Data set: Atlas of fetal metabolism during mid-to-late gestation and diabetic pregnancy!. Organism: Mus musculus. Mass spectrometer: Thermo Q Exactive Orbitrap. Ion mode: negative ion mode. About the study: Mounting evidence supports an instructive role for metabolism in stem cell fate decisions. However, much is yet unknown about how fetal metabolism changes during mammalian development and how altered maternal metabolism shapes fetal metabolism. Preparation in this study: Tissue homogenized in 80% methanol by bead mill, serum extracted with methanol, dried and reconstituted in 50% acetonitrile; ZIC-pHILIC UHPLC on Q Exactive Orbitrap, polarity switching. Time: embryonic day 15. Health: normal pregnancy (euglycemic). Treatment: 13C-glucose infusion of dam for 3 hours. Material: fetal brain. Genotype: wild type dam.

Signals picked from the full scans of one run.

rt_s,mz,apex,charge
356,300.0379,2.7e5,1
360,180.0649,5.4e6,1
363,136.0315,1.1e6,1
363,139.0415,4.7e5,-
363,151.0594,4.5e5,1
363,138.0382,4.0e5,-
363,295.0826,2.7e5,1
369,94.9789,1.9e6,-
372,287.0507,3.6e6,1
372,111.0182,5.2e5,1
375,222.0968,2.1e6,1
375,173.0914,1.9e6,1
375,101.0227,1.4e6,1
375,167.0193,7.7e5,1
375,163.0231,7.1e5,1
375,383.1121,4.2e5,1
375,133.0125,3.9e5,1
375,220.1175,3.8e5,1
375,158.1169,2.5e5,1
378,135.0281,1.3e7,-
378,327.0551,1.1e6,1
378,181.0272,3.9e5,1
381,245.0418,2.7e6,1
381,167.0193,1.1e6,1
381,210.9997,4.9e5,1
388,102.0543,4.8e5,1
388,196.0729,2.6e5,-
391,96.9681,4.4e6,1
391,165.0387,1.1e6,1
391,270.9446,1.1e6,1
391,215.0312,6.6e5,-
394,197.8063,1.5e6,-
394,195.8093,1.2e6,-
394,199.8033,7.3e5,-
394,320.0904,7.2e5,-
394,134.8929,4.1e5,-
397,208.9842,1.0e6,1
397,246.0557,4.4e5,1
397,347.1011,3.1e5,1
401,145.0125,7.9e5,1
404,242.0326,3.2e6,1
404,217.0469,1.9e6,1
404,226.0109,9.1e5,1
404,89.0227,7.7e5,-
404,280.1023,4.1e5,1
404,223.0670,3.4e5,-
404,210.9300,3.4e5,-
404,161.0074,2.8e5,-
404,250.0918,2.7e5,-
407,226.9949,1.2e7,1
407,308.0972,1.1e6,1
407,173.0074,1.0e6,1
407,208.9330,8.6e5,-
407,189.0024,8.1e5,1
407,181.0701,7.9e5,1
407,189.0864,5.2e5,1
407,206.0290,4.5e5,1
407,288.1187,4.1e5,1
407,176.0079,3.8e5,-
407,193.0117,2.6e5,-
410,118.0492,2.1e7,1
410,157.0350,1.9e6,-
410,166.0526,1.7e6,-
410,275.0527,1.2e6,1
410,385.1138,4.7e5,1
410,322.0933,3.9e5,1
410,383.0447,3.8e5,1
410,99.0070,3.7e5,-
410,299.0231,3.6e5,-
410,300.1283,3.4e5,1
410,259.0897,3.1e5,-
410,142.9968,3.1e5,-
410,391.1074,3.0e5,-
413,195.0493,2.9e7,1
413,387.0760,1.5e6,1
413,310.0764,1.2e6,1
413,292.0659,4.1e5,1
413,399.0927,3.7e5,1
413,435.1330,3.6e5,1
413,239.0757,2.8e5,1
413,358.1337,2.5e5,-
416,282.0499,3.4e5,-
420,364.0901,1.2e6,1
420,79.9552,6.2e5,-
426,123.9894,3.0e6,-
426,124.0004,1.9e6,-
426,124.0254,7.2e5,-
426,123.9986,5.3e5,-
426,874.0910,4.0e5,1
426,163.9980,4.0e5,-
429,499.0486,5.6e6,1
429,130.0491,3.2e6,1
429,124.0103,2.5e6,1
429,123.9907,2.5e6,-
429,124.0009,2.4e6,-
429,624.0626,1.6e6,1
429,124.0093,1.5e6,1
429,124.0116,8.0e5,-
429,749.0769,7.5e5,1
429,506.1219,6.7e5,1
429,304.0691,5.6e5,1
429,124.0144,3.8e5,-
429,197.0204,3.7e5,-
429,249.0339,3.6e5,-
429,335.0933,3.3e5,-
429,631.1376,2.9e5,-
429,249.0313,2.8e5,-
429,310.0893,2.5e5,-
432,124.0055,3.3e8,1
432,249.0206,5.1e7,1
432,125.0089,7.1e6,-
432,318.0940,5.3e6,1
432,381.1081,3.5e6,1
432,316.0325,3.1e6,1
432,171.0046,3.0e6,1
432,125.0050,2.3e6,-
432,79.9552,2.0e6,-
432,125.0026,9.7e5,-
432,298.0221,9.4e5,-
432,374.0346,7.9e5,-
432,271.0026,7.9e5,-
432,256.0941,4.7e5,-
434,88.0387,2.1e7,1
434,505.1033,2.2e6,1
434,123.9689,1.9e6,-
434,124.0433,1.4e6,-
434,630.1172,1.0e6,-
434,124.0237,7.9e5,1
434,124.0163,6.2e5,-
434,124.0130,4.8e5,-
434,123.9966,4.6e5,-
434,363.0719,3.7e5,1
434,755.1316,3.6e5,-
434,123.9845,3.1e5,-
434,87.0070,2.6e5,-
437,300.0378,1.2e7,1
437,123.9916,2.6e6,-
437,91.0487,1.3e6,-
437,387.1628,5.2e5,1
437,636.1719,4.8e5,-
437,380.0894,3.4e5,-
437,270.0752,3.3e5,-
437,248.9799,2.4e5,-
440,130.0604,2.3e7,1
440,359.0407,5.1e6,1
440,174.9982,1.5e6,1
440,175.0489,1.3e6,1
440,358.0445,1.3e6,-
440,511.1578,9.6e5,1
440,174.9615,9.1e5,-
440,255.0754,8.6e5,-
440,190.0341,8.6e5,-
440,386.1443,8.2e5,-
440,124.0188,5.1e5,-
440,365.0341,4.8e5,-
440,175.0865,4.4e5,-
440,254.0139,4.1e5,-
440,349.0395,4.0e5,-
440,88.0485,2.9e5,-
440,102.0180,2.7e5,-
443,175.0230,1.5e8,1
443,351.0550,1.4e7,1
443,115.0019,1.7e6,1
443,346.0538,1.2e6,1
443,261.1302,7.8e5,-
443,787.1124,4.3e5,1
443,124.0257,3.9e5,-
443,111.0070,3.8e5,-
443,87.0070,3.4e5,-
443,793.1677,2.8e5,1
443,88.0297,2.8e5,-
446,145.0601,2.9e7,1
446,88.0387,2.3e7,1
446,174.0153,5.3e6,1
446,662.0983,2.8e6,1
446,175.0309,9.6e5,-
446,148.0700,8.6e5,-
446,127.0495,7.1e5,1
446,108.0107,5.5e5,-
446,175.0130,4.1e5,-
446,540.0506,4.0e5,1
450,131.0444,3.0e6,1
450,367.0497,2.9e6,1
450,371.0810,2.0e6,1
450,145.0410,2.9e5,-
450,113.0338,2.7e5,-
453,112.0499,1.5e6,1
453,165.0176,5.0e5,-
456,385.0604,1.5e6,1
456,379.0667,6.4e5,1
456,350.0472,4.1e5,-
456,218.0654,4.0e5,-
456,188.1023,2.9e5,-
458,431.0887,1.8e6,1
458,94.9789,1.8e6,-
458,150.0572,3.9e5,-
458,482.1059,2.5e5,1
462,146.0441,3.2e7,-
462,306.0749,3.0e7,1
462,152.5328,1.7e6,2
